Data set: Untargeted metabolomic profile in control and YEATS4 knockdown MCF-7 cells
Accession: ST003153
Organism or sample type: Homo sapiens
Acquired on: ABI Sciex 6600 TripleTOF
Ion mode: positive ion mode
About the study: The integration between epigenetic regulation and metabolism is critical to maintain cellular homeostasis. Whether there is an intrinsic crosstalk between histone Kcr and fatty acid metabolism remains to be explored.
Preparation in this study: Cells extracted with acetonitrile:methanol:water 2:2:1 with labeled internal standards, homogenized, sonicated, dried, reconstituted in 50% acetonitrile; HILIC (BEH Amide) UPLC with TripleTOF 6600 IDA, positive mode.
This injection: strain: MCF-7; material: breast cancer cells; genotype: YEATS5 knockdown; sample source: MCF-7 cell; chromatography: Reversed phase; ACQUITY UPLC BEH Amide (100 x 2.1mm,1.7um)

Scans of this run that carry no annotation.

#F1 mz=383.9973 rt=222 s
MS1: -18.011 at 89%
mz <- c(59.0523, 100.0177, 146.0384, 148.0647, 208.9432, 210.0294, 229.9944, 244.0149, 246.3122, 246.9478, 249.1191, 252.9132, 253.9872, 264.9866, 274.9641, 319.9825, 325.1644, 338.1192)
relInt <- c(100, 100, 100, 100, 100, 100, 100, 86, 86, 86, 86, 86, 86, 100, 100, 100, 100, 100)

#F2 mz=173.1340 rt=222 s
mz <- c(41.0416, 42.0352, 43.0554, 44.0506, 45.0354, 55.0199, 58.0652, 59.0611, 69.0705, 71.0609, 73.0675, 83.0016, 85.0797, 86.0991, 97.0674, 98.9904, 118.0649, 127.1275)
relInt <- c(6, 34, 4, 25, 4, 4, 4, 6, 18, 18, 6, 4, 6, 100, 4, 4, 4, 15)

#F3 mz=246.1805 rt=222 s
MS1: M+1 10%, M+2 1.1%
mz <- c(60.0818, 85.0318)
relInt <- c(2, 100)

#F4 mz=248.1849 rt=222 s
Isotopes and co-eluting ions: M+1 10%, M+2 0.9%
mz <- c(57.0704, 60.0818, 85.0318, 86.0339, 87.0366)
relInt <- c(3, 6, 100, 14, 17)

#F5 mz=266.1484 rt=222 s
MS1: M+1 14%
mz <- c(60.0829, 85.0305, 105.0352, 123.0488, 134.0373, 136.0641, 144.1074, 207.0709)
relInt <- c(4, 100, 7, 2, 2, 4, 3, 2)

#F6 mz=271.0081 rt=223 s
mz <- c(56.9653, 85.0279, 98.9792, 100.9930, 110.9806, 124.0814, 128.9898, 134.0634, 149.0792, 150.0589, 152.0764, 163.0939, 166.0815, 175.0951, 176.0989, 198.9872, 219.0830, 220.0972)
relInt <- c(29, 20, 10, 91, 4, 4, 100, 31, 7, 18, 71, 5, 5, 5, 22, 7, 12, 7)

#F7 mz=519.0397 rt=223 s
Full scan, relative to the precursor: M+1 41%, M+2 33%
mz <- c(56.9695, 108.9967, 128.9882, 145.1722, 147.0783, 150.0365, 152.0729, 157.8723, 174.0515, 175.0951, 176.0933, 183.9178, 258.7515, 338.9707, 368.9853, 386.9872, 429.0118, 459.0270)
relInt <- c(21, 11, 32, 11, 11, 11, 42, 11, 11, 11, 11, 11, 21, 21, 65, 21, 42, 100)

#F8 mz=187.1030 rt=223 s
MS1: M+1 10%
mz <- c(42.9679, 48.9951, 56.9664, 69.0600, 69.9234, 70.0316, 71.0609, 71.9975, 81.0555, 85.0318, 88.0280, 92.9147, 98.0085, 118.9507, 119.1025, 126.9612, 127.1639, 169.1363)
relInt <- c(21, 25, 100, 21, 21, 21, 21, 21, 25, 50, 25, 25, 25, 21, 21, 21, 21, 25)

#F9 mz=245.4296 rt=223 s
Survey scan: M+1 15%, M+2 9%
mz <- c(57.0704, 60.0818, 85.0305)
relInt <- c(3, 3, 100)

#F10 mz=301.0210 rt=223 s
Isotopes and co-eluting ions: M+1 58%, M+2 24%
mz <- c(42.9974, 51.9299, 59.0622, 67.9491, 69.0728, 70.0680, 72.9618, 83.0029, 98.9792, 138.9613, 150.9727, 156.9695, 168.9682, 182.9889, 210.9883, 213.0100, 228.9986, 241.0019)
relInt <- c(11, 11, 23, 11, 23, 11, 11, 23, 23, 23, 73, 23, 23, 100, 56, 23, 23, 23)

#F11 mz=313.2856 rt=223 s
mz <- c(57.0725, 67.0577, 69.0728, 71.0893, 81.0745, 83.0887, 85.1044, 91.0560, 95.0866, 97.1048, 134.1675, 136.0658, 137.0594, 149.0226, 183.0022, 198.9753, 199.9896, 227.1478)
relInt <- c(100, 67, 67, 67, 67, 67, 67, 67, 100, 67, 33, 33, 33, 100, 67, 67, 67, 67)

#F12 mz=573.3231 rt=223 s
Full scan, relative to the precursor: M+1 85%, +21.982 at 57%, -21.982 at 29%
mz <- c(163.8846, 202.9198, 215.1031, 224.9777, 229.1304, 237.1362, 243.2653, 245.7639, 250.9843, 257.2526, 276.8089, 279.8687, 289.8423, 312.2822, 313.2789, 393.2578, 538.3041, 546.9269)
relInt <- c(10, 10, 10, 10, 10, 10, 10, 10, 10, 10, 10, 10, 10, 21, 100, 21, 21, 21)

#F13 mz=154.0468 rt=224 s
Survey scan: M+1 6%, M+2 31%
mz <- c(40.9893, 43.0323, 51.0093, 65.0440, 70.0679, 80.0274, 81.0478, 91.0558, 102.0520, 104.0550, 111.0900, 117.0620, 118.0693, 119.0747, 129.0454, 137.0164, 150.0775, 154.0461)
relInt <- c(2, 2, 2, 2, 2, 2, 2, 68, 6, 4, 4, 8, 100, 71, 4, 6, 6, 6)

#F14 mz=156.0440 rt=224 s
mz <- c(40.9821, 52.0332, 56.9673, 65.0384, 67.0404, 68.0475, 70.0667, 72.0832, 77.0410, 82.0529, 83.0642, 91.0558, 93.0514, 110.0776, 117.0620, 118.0708, 119.0747, 156.0445)
relInt <- c(9, 9, 17, 17, 9, 17, 9, 17, 9, 26, 44, 58, 26, 56, 17, 76, 100, 17)

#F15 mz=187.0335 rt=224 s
mz <- c(40.0678, 40.9776, 55.0552, 56.9663, 76.0966, 81.0389, 85.0303, 88.0305, 91.0572, 98.0097, 100.9984, 111.9701, 114.0497, 119.0762, 142.1551, 151.0760, 161.8970, 170.0511)
relInt <- c(17, 17, 20, 100, 20, 20, 100, 20, 20, 40, 20, 20, 20, 20, 20, 20, 20, 20)

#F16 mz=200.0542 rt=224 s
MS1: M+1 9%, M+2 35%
mz <- c(91.0558, 98.9776, 117.0620, 118.0693, 119.0778, 137.0213, 154.0461)
relInt <- c(13, 20, 3, 55, 66, 2, 100)

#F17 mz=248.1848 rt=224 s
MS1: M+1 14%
mz <- c(57.0692, 60.0828, 61.0870, 85.0303, 86.0337, 87.0338, 95.0261, 112.0549, 248.1819)
relInt <- c(6, 5, 5, 100, 41, 55, 3, 72, 3)

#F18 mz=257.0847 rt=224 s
mz <- c(60.0806, 65.9334, 81.0781, 85.0316, 86.0363, 87.0378, 98.9776, 105.9501, 107.0931, 112.9253, 118.8938, 120.0859, 140.9228, 154.0461, 154.9404, 156.9534, 185.0245, 257.0808)
relInt <- c(6, 6, 6, 58, 12, 12, 100, 6, 6, 18, 6, 6, 6, 12, 12, 12, 18, 30)

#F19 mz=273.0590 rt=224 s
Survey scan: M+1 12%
mz <- c(70.0655, 73.0121, 81.9117, 98.9790, 100.9970, 112.0727, 122.0839, 136.0655, 150.0534, 152.0796, 162.1188, 166.0830, 168.0011, 175.0892, 176.1023, 196.9363, 200.9742, 257.0425)
relInt <- c(25, 25, 25, 100, 25, 25, 25, 25, 25, 50, 25, 21, 25, 25, 50, 25, 25, 25)

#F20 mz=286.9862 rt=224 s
mz <- c(56.9641, 76.0181, 81.0225, 82.0656, 98.9762, 112.9268, 121.1045, 124.0874, 136.0655, 147.9656, 152.0640, 154.9369, 172.9498, 184.0681, 193.9637, 196.9521, 198.9631, 214.9585)
relInt <- c(9, 9, 9, 9, 9, 18, 18, 9, 9, 27, 9, 90, 18, 18, 9, 44, 100, 86)

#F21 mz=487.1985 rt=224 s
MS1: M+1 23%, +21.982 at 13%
mz <- c(112.0549, 244.1051)
relInt <- c(100, 7)

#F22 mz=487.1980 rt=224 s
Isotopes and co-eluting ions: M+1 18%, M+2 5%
mz <- c(112.0549, 244.1007)
relInt <- c(100, 8)

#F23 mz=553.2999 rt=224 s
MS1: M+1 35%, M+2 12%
mz <- c(97.1019, 98.9860, 134.0420, 135.0951, 137.1134, 148.1743, 155.0139, 164.1579, 165.1046, 169.8239, 179.9010, 193.9500, 219.2157, 237.2267, 266.0838, 311.2692, 317.0832, 535.2944)
relInt <- c(12, 12, 6, 6, 6, 6, 75, 6, 6, 6, 6, 6, 17, 29, 97, 100, 17, 12)

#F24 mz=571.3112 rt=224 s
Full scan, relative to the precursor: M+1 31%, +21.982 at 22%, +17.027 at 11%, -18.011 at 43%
mz <- c(155.0174, 237.2310, 311.2692, 328.2307, 450.9922)
relInt <- c(3, 3, 100, 5, 3)

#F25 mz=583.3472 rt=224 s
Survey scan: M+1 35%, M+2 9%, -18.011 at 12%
mz <- c(71.0880, 81.0718, 95.0905, 97.1060, 98.9902, 109.1095, 111.1196, 123.1234, 137.1332, 155.0174, 243.0391, 267.2772, 311.2742, 317.0732, 341.3210, 421.2944, 429.3372, 565.3424)
relInt <- c(5, 3, 5, 5, 3, 3, 5, 3, 3, 90, 4, 19, 7, 22, 100, 21, 9, 10)

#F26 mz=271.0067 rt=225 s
mz <- c(56.9663, 82.9785, 83.9324, 98.9777, 100.9956, 123.0595, 128.9896, 134.0648, 140.0783, 149.0772, 150.0586, 152.0727, 163.0901, 176.1023, 198.9889, 219.0888, 220.1051, 227.0924)
relInt <- c(24, 4, 4, 13, 65, 8, 100, 24, 8, 13, 17, 57, 8, 35, 13, 21, 8, 8)

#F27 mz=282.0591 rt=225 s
mz <- c(56.9663, 70.9021, 82.9964, 98.9791, 99.0868, 100.9914, 104.8896, 110.9626, 117.0408, 122.9753, 127.0829, 128.9928, 134.0632, 136.0623, 150.9724, 152.0727, 168.9807, 241.0037)
relInt <- c(8, 8, 8, 24, 8, 8, 8, 8, 8, 8, 8, 16, 8, 16, 100, 16, 40, 16)

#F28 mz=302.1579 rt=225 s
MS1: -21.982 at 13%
mz <- c(42.0351, 59.0621, 70.0644, 85.0290, 112.0534)
relInt <- c(4, 100, 3, 4, 73)

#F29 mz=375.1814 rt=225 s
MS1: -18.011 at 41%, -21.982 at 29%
mz <- c(59.0653, 67.0553, 81.0706, 130.0548, 150.0569, 163.0865, 165.0757, 172.0601, 179.1478, 186.9239, 194.9200, 202.9455, 209.0978, 211.1023, 256.9862, 340.1433, 357.1729, 358.1537)
relInt <- c(33, 100, 33, 33, 67, 33, 33, 33, 33, 33, 33, 33, 67, 67, 67, 67, 100, 67)

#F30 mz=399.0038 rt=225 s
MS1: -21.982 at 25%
mz <- c(71.0868, 129.0614, 183.1559, 184.9519, 198.9690, 226.9632, 236.9541, 238.9659, 244.9732, 256.9795, 266.9603, 278.9544, 284.9672, 308.9701, 316.9957, 326.9792, 335.0075, 338.9857)
relInt <- c(25, 38, 25, 25, 25, 100, 25, 25, 63, 38, 68, 25, 25, 38, 98, 25, 25, 51)
